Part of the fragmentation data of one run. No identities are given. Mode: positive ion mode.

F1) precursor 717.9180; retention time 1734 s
<pre>
184.1711 : 100
358.7910 : 11
386.8951 : 11
428.8570 : 18
470.7960 : 17
512.8710 : 20
558.5441 : 21
566.0040 : 10
576.5440 : 26
580.9290 : 11
</pre>

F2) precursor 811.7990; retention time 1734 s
<pre>
86.8650 : 42
127.0900 : 2
183.0830 : 3
183.8860 : 100
264.2720 : 2
610.7291 : 3
628.6331 : 3
793.7900 : 3
</pre>

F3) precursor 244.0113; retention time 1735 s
<pre>
55.0230 : 13
56.9790 : 10
69.0211 : 48
97.0870 : 17
109.0660 : 8
111.0110 : 13
115.0380 : 100
123.0450 : 7
176.0110 : 8
217.8120 : 12
</pre>

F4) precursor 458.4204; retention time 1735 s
<pre>
121.1080 : 10
127.1620 : 100
139.0270 : 10
181.0810 : 38
199.2030 : 25
203.0900 : 63
308.1910 : 37
387.1750 : 10
388.4570 : 10
402.3820 : 11
</pre>

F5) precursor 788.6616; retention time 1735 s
<pre>
184.2350 : 100
185.9900 : 3
</pre>

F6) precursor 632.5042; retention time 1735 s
<pre>
165.0141 : 6
227.1761 : 9
279.1170 : 26
282.2050 : 12
283.2000 : 100
335.1530 : 26
338.3000 : 15
339.2180 : 29
391.2560 : 12
447.2190 : 20
</pre>

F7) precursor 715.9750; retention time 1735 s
<pre>
357.7230 : 44
384.7550 : 44
385.7380 : 81
427.6601 : 98
442.7610 : 49
469.8390 : 96
511.8430 : 100
515.9250 : 42
543.8630 : 80
607.0391 : 85
</pre>

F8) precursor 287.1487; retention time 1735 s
<pre>
55.0580 : 23
56.9680 : 33
69.0240 : 100
71.0510 : 32
99.0141 : 86
111.0420 : 91
123.1360 : 41
203.0860 : 23
231.0330 : 31
269.1421 : 60
</pre>

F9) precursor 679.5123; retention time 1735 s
<pre>
184.1410 : 19
185.0660 : 5
336.0280 : 4
506.4560 : 5
567.3400 : 6
567.7130 : 4
623.5850 : 8
643.5861 : 7
661.6350 : 12
679.5140 : 100
</pre>

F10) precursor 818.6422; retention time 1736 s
<pre>
146.9600 : 3
184.0701 : 100
185.0270 : 15
186.0760 : 11
613.6401 : 3
635.5760 : 12
759.6141 : 18
818.6490 : 14
</pre>

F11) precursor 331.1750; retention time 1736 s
<pre>
57.0010 : 21
71.0290 : 12
90.9710 : 18
95.0781 : 12
98.8911 : 100
108.0440 : 22
109.0560 : 12
228.9820 : 28
270.8610 : 17
313.2730 : 20
</pre>

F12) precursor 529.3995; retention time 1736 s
<pre>
102.1110 : 5
104.0820 : 66
105.0431 : 13
184.0461 : 100
185.0660 : 23
203.0141 : 4
264.3260 : 38
369.2720 : 8
512.2150 : 10
512.5681 : 7
</pre>

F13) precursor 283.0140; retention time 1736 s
<pre>
54.9380 : 11
56.9751 : 11
69.0750 : 5
71.0410 : 3
83.0790 : 4
88.0650 : 37
95.0680 : 2
111.0780 : 3
142.0220 : 100
</pre>

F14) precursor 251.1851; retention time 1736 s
<pre>
56.9400 : 56
58.9701 : 93
59.9650 : 35
101.0060 : 36
149.0101 : 23
149.9920 : 34
196.0981 : 84
224.0480 : 25
234.1771 : 50
235.1420 : 100
</pre>

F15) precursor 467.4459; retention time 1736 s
<pre>
67.0240 : 97
85.0491 : 93
89.0360 : 38
95.0171 : 49
113.0410 : 100
184.0040 : 60
356.9741 : 34
368.3720 : 48
384.6540 : 48
385.0000 : 37
</pre>

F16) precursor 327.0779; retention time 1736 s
<pre>
72.9930 : 6
98.9191 : 22
153.0150 : 9
154.0641 : 7
221.0220 : 72
224.9930 : 33
227.0311 : 6
234.0360 : 6
239.1160 : 100
252.0301 : 6
</pre>

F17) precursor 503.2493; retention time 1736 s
<pre>
56.9950 : 28
227.0650 : 66
279.0520 : 48
282.1950 : 74
283.2680 : 100
298.9870 : 31
337.0530 : 45
338.2371 : 33
419.1750 : 59
421.1180 : 21
</pre>

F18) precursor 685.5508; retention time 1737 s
<pre>
184.0540 : 12
265.2180 : 6
282.2340 : 6
359.0630 : 12
359.8061 : 11
430.1040 : 11
538.4840 : 9
570.5891 : 100
571.2570 : 8
667.6171 : 22
</pre>

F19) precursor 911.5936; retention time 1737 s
<pre>
184.0210 : 21
266.8150 : 23
284.0260 : 100
306.0090 : 45
307.0880 : 46
610.8030 : 41
628.6741 : 20
651.8290 : 24
751.6551 : 21
798.4990 : 31
</pre>

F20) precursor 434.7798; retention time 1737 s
<pre>
98.9960 : 100
102.0680 : 17
123.0870 : 18
184.1190 : 7
202.0660 : 23
211.0570 : 15
212.9400 : 7
285.2421 : 6
334.6781 : 36
383.6840 : 7
</pre>

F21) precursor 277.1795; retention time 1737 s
<pre>
57.0631 : 67
158.0350 : 37
159.9400 : 40
166.0481 : 61
204.7911 : 33
219.1551 : 37
221.9460 : 87
236.2450 : 100
260.1971 : 35
261.1350 : 36
</pre>

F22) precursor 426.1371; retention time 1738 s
<pre>
71.1011 : 21
99.0751 : 21
101.1230 : 42
111.1380 : 15
228.9680 : 100
270.8580 : 32
271.2690 : 23
349.0550 : 16
356.1381 : 32
383.6610 : 30
</pre>

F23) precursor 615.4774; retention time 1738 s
<pre>
165.0360 : 5
227.1430 : 24
279.0960 : 27
282.2101 : 24
283.1950 : 100
335.1660 : 18
338.2491 : 20
339.2241 : 24
391.1960 : 5
447.2910 : 5
</pre>

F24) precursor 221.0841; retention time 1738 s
<pre>
54.9620 : 4
56.9501 : 5
73.0260 : 22
73.9880 : 3
75.0790 : 10
91.0950 : 17
121.1600 : 8
149.0251 : 100
177.0950 : 5
208.9640 : 6
</pre>

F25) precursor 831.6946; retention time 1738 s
<pre>
86.1111 : 8
146.8981 : 9
184.0880 : 100
185.1841 : 3
647.4951 : 2
648.5430 : 44
651.7181 : 2
772.6450 : 18
</pre>

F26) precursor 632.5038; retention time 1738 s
<pre>
283.1350 : 72
284.2851 : 100
285.2380 : 61
336.1481 : 17
337.2120 : 79
339.1670 : 54
340.2770 : 32
341.2690 : 16
449.2641 : 19
599.4060 : 24
</pre>

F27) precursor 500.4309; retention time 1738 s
<pre>
56.9240 : 7
58.9920 : 6
74.0661 : 100
102.1020 : 7
203.0921 : 10
332.3340 : 4
386.9701 : 4
388.3600 : 7
444.1870 : 28
483.2401 : 5
</pre>

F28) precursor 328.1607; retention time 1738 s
<pre>
56.9400 : 15
91.0580 : 18
99.0030 : 54
111.1411 : 8
221.0500 : 94
225.0760 : 55
232.9890 : 13
234.0081 : 16
239.0081 : 100
251.9561 : 19
</pre>

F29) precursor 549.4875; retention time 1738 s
<pre>
71.0110 : 7
81.0790 : 14
83.0330 : 10
95.0790 : 18
109.0680 : 10
123.1071 : 9
264.2291 : 23
265.2831 : 28
493.3670 : 7
549.4951 : 100
</pre>

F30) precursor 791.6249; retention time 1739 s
<pre>
86.0760 : 6
124.9790 : 2
184.0520 : 100
185.1260 : 34
186.0820 : 23
187.0810 : 4
314.2820 : 27
732.5621 : 5
774.2791 : 5
791.6221 : 12
</pre>

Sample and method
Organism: Homo sapiens
Acquired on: Orbitrap Eclipse
Study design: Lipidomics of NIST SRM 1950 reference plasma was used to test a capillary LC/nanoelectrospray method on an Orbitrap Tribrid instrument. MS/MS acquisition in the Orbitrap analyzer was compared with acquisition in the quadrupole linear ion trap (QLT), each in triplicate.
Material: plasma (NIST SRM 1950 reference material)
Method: MS/MS in quadrupole linear ion trap
Study: Maximizing MS/MS Acquisition for Lipidomics Using Capillary Separation and Orbitrap Tribrid Mass Spectrometer
